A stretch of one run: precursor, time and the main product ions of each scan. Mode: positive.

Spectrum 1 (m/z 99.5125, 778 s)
- 76.934	19
- 78.997	23
- 88.004	96
- 89.000	47
- 97.009	100
- 97.948	24
- 98.002	55

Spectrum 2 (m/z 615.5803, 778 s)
- 77.040	3
- 79.023	3
- 82.930	4
- 97.102	3
- 116.973	2
- 123.039	3
- 167.948	4
- 175.088	2
- 184.046	3
- 184.076	2
- 215.022	3
- 229.922	2
- 234.072	3
- 321.104	3
- 329.952	2
- 337.169	5
- 340.195	2
- 355.121	3
- 381.168	2
- 401.373	2
- 414.955	2
- 415.983	3
- 429.229	3
- 474.284	3
- 503.448	4
- 514.430	4
- 525.458	2
- 558.491	2
- 559.507	3
- 579.431	3
- 602.437	2
- 605.555	2
- 613.465	4
- 613.562	3
- 615.582	100

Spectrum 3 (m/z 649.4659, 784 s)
- 101.062	2
- 112.104	2
- 123.080	2
- 131.091	3
- 167.073	3
- 184.071	2
- 195.071	5
- 211.063	4
- 213.075	7
- 214.088	3
- 243.130	3
- 299.092	2
- 304.234	2
- 322.162	2
- 365.196	3
- 383.346	2
- 391.276	3
- 418.262	2
- 425.210	3
- 441.291	2
- 451.211	3
- 479.311	2
- 483.423	2
- 506.375	4
- 535.323	6
- 536.318	2
- 537.348	8
- 538.342	4
- 589.444	4
- 596.551	2
- 617.430	3
- 647.333	3
- 647.449	22
- 647.539	3
- 647.617	3
- 649.466	100

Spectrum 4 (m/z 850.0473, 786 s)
- 97.101	2
- 169.052	2
- 175.988	3
- 184.074	23
- 185.077	3
- 209.944	2
- 216.952	2
- 227.926	5
- 228.908	3
- 238.952	2
- 245.936	3
- 246.921	2
- 251.124	1
- 264.051	2
- 285.003	2
- 297.932	2
- 299.924	3
- 305.986	3
- 319.936	4
- 324.935	2
- 337.940	2
- 371.101	2
- 431.951	2
- 432.924	2
- 563.964	2
- 675.990	7
- 676.981	2
- 778.526	2
- 808.001	100
- 809.004	22
- 810.014	3
- 834.618	2
- 846.520	3
- 846.562	2
- 847.566	3
- 850.050	21

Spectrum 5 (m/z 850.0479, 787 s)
- 146.981	3
- 155.001	2
- 175.986	2
- 184.074	29
- 212.914	2
- 225.932	2
- 227.929	3
- 228.910	8
- 245.936	3
- 246.920	2
- 248.915	2
- 256.979	2
- 267.997	2
- 299.926	2
- 318.919	2
- 319.933	7
- 320.910	2
- 359.943	4
- 431.945	6
- 432.952	2
- 451.950	3
- 515.976	2
- 543.954	4
- 564.971	2
- 655.984	3
- 675.982	3
- 693.992	2
- 807.789	2
- 808.003	100
- 808.999	10
- 810.006	4
- 846.572	2
- 846.616	2
- 847.570	2
- 847.639	2
- 850.048	15

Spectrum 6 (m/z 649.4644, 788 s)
- 122.024	4
- 133.090	7
- 137.011	5
- 148.118	6
- 149.059	11
- 167.183	4
- 193.052	5
- 199.018	4
- 213.073	11
- 214.084	4
- 231.081	4
- 279.057	5
- 280.830	4
- 294.134	12
- 299.214	5
- 313.286	5
- 366.195	6
- 369.114	5
- 385.282	5
- 407.290	6
- 419.406	5
- 423.197	13
- 439.261	5
- 441.300	10
- 463.295	6
- 477.315	10
- 537.336	7
- 537.352	6
- 588.545	9
- 589.443	9
- 615.500	5
- 646.621	13
- 647.375	5
- 647.455	92
- 647.546	6
- 649.466	100

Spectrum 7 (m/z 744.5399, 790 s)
- 81.070	3
- 86.095	2
- 107.090	1
- 125.000	3
- 133.010	2
- 145.066	2
- 150.128	2
- 182.080	2
- 184.073	100
- 185.077	8
- 202.120	2
- 235.164	2
- 244.135	3
- 262.141	3
- 290.140	3
- 306.186	1
- 308.148	5
- 309.157	3
- 370.212	2
- 376.218	2
- 385.276	4
- 460.272	3
- 570.379	2
- 572.392	5
- 573.402	2
- 600.496	3
- 600.535	2
- 632.423	6
- 633.418	2
- 684.516	10
- 685.525	4
- 738.806	2
- 741.556	3
- 742.516	8
- 742.579	28
- 744.541	51

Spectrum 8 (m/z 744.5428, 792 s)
- 86.096	3
- 124.999	3
- 163.112	1
- 164.994	1
- 184.074	100
- 185.078	6
- 223.097	2
- 244.132	2
- 251.092	5
- 252.095	1
- 262.141	1
- 279.269	1
- 280.150	2
- 300.061	1
- 308.151	3
- 309.161	1
- 364.259	1
- 375.223	1
- 385.269	4
- 386.274	1
- 460.267	1
- 572.399	4
- 573.399	2
- 599.555	1
- 600.512	7
- 601.515	3
- 603.528	2
- 607.494	2
- 627.471	1
- 632.408	5
- 684.529	4
- 685.526	2
- 687.532	1
- 741.545	1
- 742.580	25
- 744.544	49

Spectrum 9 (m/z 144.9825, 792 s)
- 84.946	4
- 85.040	16
- 98.095	5
- 103.955	19
- 114.957	22
- 116.003	5
- 116.975	5
- 117.958	7
- 121.966	100
- 122.045	8
- 122.971	6
- 123.964	11
- 131.963	13
- 132.960	5
- 135.973	5
- 144.985	63

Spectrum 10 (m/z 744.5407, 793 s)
- 125.001	2
- 127.010	1
- 149.125	1
- 174.126	1
- 184.073	100
- 185.079	4
- 216.139	2
- 233.083	1
- 234.147	1
- 239.102	1
- 249.077	1
- 251.089	8
- 262.145	2
- 289.701	3
- 308.147	6
- 309.160	2
- 365.268	1
- 385.282	2
- 409.199	1
- 460.268	3
- 480.343	1
- 572.388	4
- 599.505	2
- 600.511	2
- 602.523	1
- 632.411	4
- 633.422	1
- 682.523	1
- 684.516	4
- 685.516	4
- 740.539	2
- 741.432	1
- 741.558	2
- 742.441	2
- 742.573	25
- 744.538	45

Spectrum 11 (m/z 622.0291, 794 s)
- 96.090	3
- 111.080	3
- 158.975	4
- 164.926	3
- 170.993	3
- 175.135	2
- 192.108	4
- 212.915	4
- 226.978	3
- 227.925	3
- 228.934	4
- 243.934	3
- 244.168	4
- 248.980	4
- 263.134	3
- 264.266	3
- 268.945	4
- 269.932	6
- 283.108	3
- 287.946	3
- 288.931	4
- 289.942	4
- 311.007	3
- 315.991	3
- 318.251	3
- 331.953	4
- 336.159	3
- 336.971	3
- 349.965	3
- 351.957	3
- 477.989	4
- 496.329	3
- 540.000	5
- 541.008	5
- 619.555	3
- 622.031	100

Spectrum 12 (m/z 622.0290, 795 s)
- 133.062	2
- 155.984	3
- 180.960	2
- 182.994	3
- 197.010	2
- 199.096	5
- 204.155	4
- 204.979	3
- 206.971	5
- 212.917	5
- 219.973	2
- 225.997	3
- 226.914	5
- 227.929	5
- 228.909	3
- 229.921	5
- 243.937	4
- 246.923	3
- 256.097	3
- 270.002	2
- 287.958	3
- 289.943	6
- 311.943	6
- 347.970	3
- 380.246	3
- 381.265	2
- 413.974	2
- 467.314	3
- 477.990	2
- 539.994	4
- 540.026	5
- 558.024	8
- 619.477	3
- 619.616	3
- 620.420	3
- 622.030	100

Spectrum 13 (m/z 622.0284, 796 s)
- 81.071	3
- 110.073	2
- 167.938	5
- 170.965	3
- 185.011	2
- 208.014	2
- 215.031	2
- 222.092	3
- 227.037	2
- 245.934	4
- 247.974	2
- 266.931	2
- 287.948	5
- 309.725	2
- 311.948	2
- 329.954	3
- 343.229	2
- 393.970	4
- 394.968	3
- 398.810	3
- 415.966	3
- 455.982	3
- 468.326	3
- 478.997	2
- 539.999	3
- 547.452	2
- 557.353	2
- 558.011	7
- 575.930	2
- 581.453	2
- 604.392	3
- 619.302	3
- 619.398	4
- 619.505	2
- 620.501	5
- 622.031	100

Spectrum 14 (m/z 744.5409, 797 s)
- 107.086	2
- 125.000	3
- 137.132	2
- 176.148	1
- 184.074	100
- 185.072	5
- 186.075	1
- 216.141	3
- 219.164	2
- 220.221	2
- 225.039	2
- 235.134	1
- 266.137	1
- 290.140	1
- 308.148	2
- 442.254	1
- 465.305	1
- 542.487	2
- 576.391	2
- 583.831	1
- 600.497	2
- 601.517	8
- 602.525	5
- 603.530	2
- 633.440	2
- 666.516	2
- 685.493	2
- 688.506	1
- 707.497	2
- 725.567	2
- 740.516	2
- 741.529	2
- 741.583	2
- 742.507	4
- 742.575	22
- 744.539	19

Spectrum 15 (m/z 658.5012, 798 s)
- 124.999	3
- 145.099	3
- 166.090	3
- 182.094	6
- 195.141	5
- 197.078	2
- 223.085	3
- 233.181	3
- 235.251	4
- 266.143	3
- 293.004	3
- 293.163	3
- 295.140	3
- 314.269	2
- 322.036	3
- 390.281	3
- 432.257	4
- 434.257	10
- 486.286	2
- 489.308	5
- 491.329	3
- 544.362	11
- 545.364	3
- 546.381	10
- 547.376	17
- 569.409	3
- 597.472	2
- 601.561	3
- 617.365	3
- 650.048	3
- 654.337	3
- 655.077	2
- 655.310	6
- 655.606	6
- 656.481	33
- 658.501	100

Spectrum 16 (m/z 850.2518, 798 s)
- 86.097	9
- 146.983	10
- 147.066	10
- 149.046	14
- 167.057	13
- 184.073	37
- 207.031	11
- 223.066	27
- 225.044	29
- 239.100	12
- 250.968	11
- 265.020	14
- 266.998	24
- 268.004	11
- 281.052	29
- 282.049	11
- 283.027	10
- 285.009	46
- 286.007	14
- 297.084	10
- 299.062	38
- 300.062	15
- 301.055	12
- 305.984	13
- 355.071	100
- 356.071	31
- 357.064	25
- 359.029	44
- 371.099	64
- 372.106	28
- 429.091	20
- 445.122	41
- 446.124	15
- 503.097	10
- 808.001	71
- 809.009	10

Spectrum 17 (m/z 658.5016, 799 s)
- 156.984	2
- 171.001	3
- 171.045	2
- 178.051	2
- 180.108	3
- 209.142	2
- 220.027	2
- 225.190	3
- 227.128	3
- 237.076	3
- 260.229	2
- 269.139	2
- 291.193	3
- 339.171	3
- 374.163	2
- 388.276	2
- 410.399	2
- 416.902	2
- 432.664	2
- 434.245	4
- 435.254	3
- 454.333	2
- 477.301	4
- 544.367	7
- 546.076	2
- 546.375	15
- 602.444	2
- 617.385	4
- 619.430	6
- 619.483	2
- 654.852	4
- 655.330	4
- 655.590	3
- 656.486	21
- 656.614	2
- 658.501	100

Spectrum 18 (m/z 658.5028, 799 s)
- 123.116	2
- 161.136	2
- 165.120	2
- 171.016	2
- 179.182	2
- 184.069	4
- 189.005	2
- 197.083	2
- 227.088	2
- 306.922	1
- 321.135	2
- 325.223	2
- 327.075	2
- 369.696	2
- 399.254	2
- 400.130	2
- 417.033	2
- 417.262	2
- 432.244	2
- 434.253	2
- 521.310	2
- 525.291	2
- 544.358	3
- 546.375	11
- 547.381	3
- 548.377	3
- 584.295	2
- 585.223	2
- 599.581	2
- 609.992	2
- 619.426	2
- 619.463	3
- 646.359	2
- 655.314	2
- 656.491	9
- 658.502	100

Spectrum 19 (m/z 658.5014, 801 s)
- 90.974	3
- 121.101	2
- 135.114	3
- 136.984	3
- 162.910	3
- 167.098	2
- 184.072	2
- 187.043	3
- 201.009	2
- 287.275	3
- 295.196	3
- 304.103	3
- 325.118	4
- 391.276	3
- 409.289	2
- 414.345	3
- 416.245	2
- 423.013	3
- 434.249	10
- 435.252	4
- 439.688	4
- 443.036	3
- 469.350	3
- 471.158	3
- 477.332	3
- 546.375	12
- 547.395	8
- 591.393	3
- 612.427	3
- 617.271	3
- 617.427	3
- 619.434	4
- 620.544	3
- 631.465	2
- 655.244	3
- 658.507	100

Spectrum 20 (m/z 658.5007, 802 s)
- 131.083	5
- 149.134	4
- 184.066	5
- 247.019	4
- 256.953	4
- 290.100	5
- 299.064	6
- 307.094	4
- 327.079	4
- 327.159	5
- 339.181	7
- 358.202	4
- 419.160	5
- 432.851	5
- 434.261	10
- 438.348	7
- 455.297	7
- 480.936	4
- 493.195	5
- 502.501	4
- 523.253	4
- 527.712	6
- 544.341	5
- 546.376	25
- 551.294	5
- 574.804	7
- 599.460	5
- 603.465	4
- 619.444	5
- 621.406	12
- 641.493	4
- 655.349	4
- 655.550	5
- 656.494	13
- 656.562	10
- 658.502	100

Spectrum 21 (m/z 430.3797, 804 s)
- 85.102	2
- 109.101	2
- 111.115	3
- 121.066	2
- 133.102	2
- 135.082	3
- 136.089	4
- 137.097	6
- 138.096	1
- 149.096	3
- 150.102	1
- 151.080	2
- 152.083	2
- 163.112	7
- 164.084	16
- 165.091	85
- 166.095	6
- 175.113	2
- 176.086	2
- 177.092	7
- 177.127	2
- 179.106	2
- 184.073	2
- 190.098	2
- 191.107	6
- 201.123	1
- 203.104	3
- 205.123	10
- 206.130	1
- 219.137	4
- 261.190	2
- 303.235	2
- 317.253	2
- 401.335	1
- 411.366	1
- 430.381	100

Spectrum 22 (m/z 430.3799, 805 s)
- 85.101	1
- 97.101	1
- 121.065	3
- 125.059	1
- 131.085	2
- 135.117	2
- 136.088	4
- 137.098	3
- 139.077	2
- 149.097	6
- 150.107	1
- 151.105	1
- 152.083	2
- 153.089	1
- 159.121	1
- 161.067	1
- 163.111	5
- 164.084	15
- 165.091	100
- 166.095	7
- 173.095	1
- 177.091	11
- 177.126	3
- 179.107	3
- 184.074	1
- 190.098	3
- 191.106	6
- 192.115	1
- 205.122	9
- 219.140	3
- 233.157	1
- 289.213	2
- 345.283	1
- 401.346	3
- 411.359	2
- 430.382	84

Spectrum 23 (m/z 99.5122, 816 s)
- 78.999	67
- 88.004	56
- 89.001	13
- 97.011	100
- 97.028	23

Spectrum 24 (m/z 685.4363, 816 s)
- 81.070	14
- 99.050	6
- 101.070	28
- 117.075	5
- 137.007	8
- 167.053	6
- 171.015	11
- 184.072	19
- 186.041	4
- 190.095	5
- 191.005	4
- 193.199	5
- 203.176	5
- 205.078	4
- 225.045	6
- 235.251	7
- 245.109	5
- 248.115	4
- 272.967	5
- 286.198	10
- 294.085	5
- 345.721	9
- 357.069	6
- 362.185	6
- 365.197	4
- 367.331	4
- 369.334	13
- 370.349	9
- 385.157	6
- 418.253	7
- 432.345	6
- 511.409	6
- 554.417	5
- 657.332	7
- 683.333	5
- 685.438	100

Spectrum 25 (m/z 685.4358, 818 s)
- 84.053	4
- 101.071	9
- 111.111	3
- 115.962	4
- 153.004	5
- 173.149	4
- 179.182	3
- 181.087	3
- 184.071	6
- 195.108	3
- 224.900	5
- 240.993	3
- 245.234	4
- 247.241	3
- 287.925	4
- 301.290	3
- 350.131	3
- 369.347	3
- 370.360	4
- 381.277	4
- 400.982	3
- 437.240	3
- 439.208	3
- 444.231	3
- 497.367	3
- 552.326	4
- 560.494	4
- 596.259	3
- 617.286	3
- 643.584	3
- 682.129	5
- 682.359	5
- 682.408	3
- 682.630	6
- 683.220	3
- 685.434	100

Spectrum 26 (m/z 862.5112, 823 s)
- 86.096	43
- 119.084	12
- 133.065	11
- 146.982	76
- 147.991	15
- 179.008	13
- 182.087	16
- 184.072	81
- 185.074	11
- 307.123	11
- 377.187	11
- 433.371	15
- 527.332	11
- 599.145	12
- 599.514	12
- 603.540	13
- 621.486	68
- 622.495	22
- 726.561	16
- 741.586	11
- 745.473	27
- 746.471	13
- 785.383	11
- 794.562	15
- 804.547	85
- 805.545	33
- 832.571	12
- 833.576	12
- 858.625	17
- 859.602	33
- 859.662	23
- 859.723	11
- 860.449	13
- 860.485	13
- 860.610	21
- 862.512	100

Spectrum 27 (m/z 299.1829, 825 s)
- 106.088	3
- 174.112	9
- 186.093	6
- 190.906	7
- 196.086	6
- 206.916	7
- 243.129	6
- 253.152	5
- 257.148	6
- 258.188	6
- 271.155	6
- 296.967	3
- 297.307	11
- 299.186	100

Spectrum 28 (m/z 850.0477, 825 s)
- 133.101	10
- 146.978	15
- 184.070	46
- 194.001	9
- 217.008	14
- 228.907	13
- 245.934	7
- 256.171	8
- 290.117	9
- 299.918	14
- 305.987	8
- 307.148	12
- 325.202	9
- 340.917	8
- 348.978	8
- 373.094	12
- 413.296	8
- 451.958	12
- 471.298	8
- 471.958	13
- 546.519	9
- 595.474	9
- 656.822	10
- 671.514	11
- 675.987	17
- 715.409	8
- 766.974	8
- 778.551	13
- 780.551	9
- 785.018	10
- 808.009	100
- 809.012	25
- 846.646	16
- 847.434	11
- 847.636	19
- 850.042	27

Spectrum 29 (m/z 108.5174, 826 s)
- 108.055	100
- 108.081	71
- 108.516	88

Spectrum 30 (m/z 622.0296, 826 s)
- 80.947	4
- 101.067	4
- 164.962	4
- 165.006	3
- 166.008	3
- 182.971	4
- 186.964	5
- 191.957	4
- 207.204	4
- 210.917	5
- 212.917	9
- 219.168	5
- 228.972	7
- 248.912	4
- 249.911	3
- 250.261	5
- 254.940	3
- 262.257	16
- 264.257	3
- 280.264	5
- 285.948	3
- 301.217	4
- 349.969	3
- 352.048	4
- 391.995	3
- 393.971	16
- 413.975	5
- 417.304	4
- 484.024	3
- 496.990	4
- 540.007	9
- 602.601	6
- 618.853	3
- 619.323	4
- 619.391	4
- 622.033	100

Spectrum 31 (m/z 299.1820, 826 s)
- 101.071	5
- 124.088	4
- 133.975	5
- 144.983	6
- 160.119	6
- 175.093	4
- 197.076	5
- 209.077	7
- 210.868	4
- 215.106	10
- 221.190	5
- 253.157	3
- 253.179	3
- 253.955	5
- 254.114	4
- 258.097	5
- 274.981	4
- 283.176	3
- 297.180	5
- 297.213	6
- 299.181	100

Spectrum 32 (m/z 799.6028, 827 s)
- 83.085	1
- 86.096	9
- 91.054	1
- 95.093	1
- 104.106	1
- 109.101	2
- 121.102	1
- 123.117	2
- 125.001	7
- 146.982	35
- 184.074	100
- 185.078	6
- 186.932	1
- 263.234	2
- 321.282	1
- 475.376	1
- 492.147	1
- 524.335	1
- 545.266	1
- 599.501	8
- 600.510	1
- 603.552	1
- 621.487	15
- 622.492	4
- 629.533	1
- 745.481	3
- 746.474	2
- 795.604	9
- 796.498	2
- 796.622	15
- 797.503	1
- 797.628	6
- 799.601	4

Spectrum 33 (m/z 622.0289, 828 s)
- 85.067	5
- 121.098	5
- 156.074	5
- 175.136	4
- 185.953	4
- 189.941	4
- 247.938	8
- 262.253	14
- 264.221	5
- 265.883	4
- 269.941	3
- 274.934	8
- 280.257	4
- 289.946	6
- 291.038	4
- 293.175	7
- 306.933	4
- 313.267	4
- 333.961	5
- 351.957	4
- 352.782	5
- 375.941	3
- 382.264	4
- 413.963	4
- 413.991	4
- 431.303	3
- 478.003	4
- 533.161	4
- 539.997	5
- 584.586	3
- 602.592	19
- 603.593	5
- 618.609	5
- 620.299	4
- 620.433	3
- 622.030	100

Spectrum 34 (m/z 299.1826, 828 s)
- 98.105	6
- 113.097	5
- 119.954	7
- 138.979	6
- 141.121	5
- 156.075	7
- 173.988	11
- 176.977	5
- 188.997	7
- 216.105	5
- 225.081	4
- 235.090	5
- 253.178	3
- 256.062	8
- 261.902	5
- 262.181	6
- 283.291	7
- 297.166	3
- 299.184	100

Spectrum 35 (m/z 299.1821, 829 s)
- 137.084	5
- 149.064	5
- 154.060	6
- 181.051	5
- 184.883	4
- 199.085	9
- 217.147	4
- 217.895	5
- 233.948	7
- 234.899	6
- 234.954	8
- 253.178	12
- 280.229	6
- 283.081	7
- 283.203	8
- 283.267	6
- 296.799	3
- 299.184	100

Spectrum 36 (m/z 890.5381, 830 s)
- 86.096	15
- 146.982	63
- 184.070	13
- 221.082	14
- 263.048	12
- 273.101	10
- 299.142	10
- 301.063	12
- 305.975	21
- 376.160	12
- 429.091	14
- 443.264	12
- 444.261	11
- 488.350	11
- 542.492	11
- 550.137	10
- 599.502	13
- 627.559	14
- 628.524	10
- 649.514	75
- 650.516	51
- 692.495	10
- 725.557	14
- 751.568	14
- 773.506	40
- 774.513	19
- 776.526	10
- 804.548	15
- 825.063	14
- 832.584	50
- 833.583	21
- 887.436	10
- 887.521	12
- 887.607	11
- 888.576	25
- 890.538	100

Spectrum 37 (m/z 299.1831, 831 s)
- 128.938	8
- 140.109	5
- 174.013	6
- 179.937	4
- 188.197	5
- 253.182	11
- 256.976	8
- 258.850	7
- 259.089	6
- 264.061	4
- 293.999	6
- 297.160	3
- 297.346	3
- 299.184	100

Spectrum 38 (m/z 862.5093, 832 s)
- 81.075	16
- 86.096	26
- 125.001	16
- 146.983	100
- 164.022	13
- 184.075	27
- 188.088	12
- 189.993	11
- 196.030	11
- 202.984	11
- 465.238	11
- 493.180	21
- 518.277	10
- 591.592	11
- 599.518	16
- 600.512	14
- 605.293	10
- 607.511	10
- 620.471	11
- 621.491	64
- 622.494	24
- 650.519	10
- 652.534	11
- 746.487	21
- 747.486	11
- 782.564	11
- 798.600	11
- 804.560	42
- 805.540	17
- 806.554	18
- 813.465	13
- 814.560	11
- 858.607	23
- 859.580	16
- 860.703	26
- 862.507	98

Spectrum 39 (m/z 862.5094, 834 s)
- 95.085	13
- 135.108	15
- 140.011	19
- 142.017	15
- 144.920	18
- 146.981	90
- 155.109	21
- 161.137	20
- 184.074	66
- 236.044	14
- 272.111	21
- 275.000	15
- 295.149	22
- 303.098	14
- 377.311	17
- 380.162	14
- 444.260	14
- 501.442	15
- 599.507	32
- 600.497	16
- 621.434	14
- 621.484	100
- 622.500	41
- 725.559	15
- 745.482	22
- 764.571	14
- 782.582	16
- 804.553	100
- 806.555	27
- 807.584	14
- 833.605	22
- 858.695	15
- 859.576	26
- 859.690	14
- 859.764	14
- 862.514	79

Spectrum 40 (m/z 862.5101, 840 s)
- 87.098	5
- 119.082	7
- 146.981	67
- 147.120	12
- 149.993	8
- 184.074	9
- 199.063	6
- 209.107	8
- 265.975	5
- 281.096	7
- 293.987	7
- 319.178	11
- 412.992	6
- 502.315	6
- 542.502	5
- 560.256	5
- 573.510	7
- 578.409	6
- 600.507	10
- 621.495	44
- 622.474	16
- 623.497	10
- 675.510	11
- 725.537	7
- 727.580	6
- 744.498	5
- 745.463	7
- 745.506	7
- 746.472	6
- 794.705	6
- 804.551	53
- 804.630	8
- 806.578	15
- 859.604	10
- 860.605	9
- 862.507	100

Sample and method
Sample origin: Homo sapiens
Instrument: maXis 4G
Preparation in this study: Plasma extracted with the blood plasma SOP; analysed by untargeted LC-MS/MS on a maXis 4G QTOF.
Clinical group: liver cirrhosis
Material: blood plasma
Data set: Nobel twin study blood plasma
MassIVE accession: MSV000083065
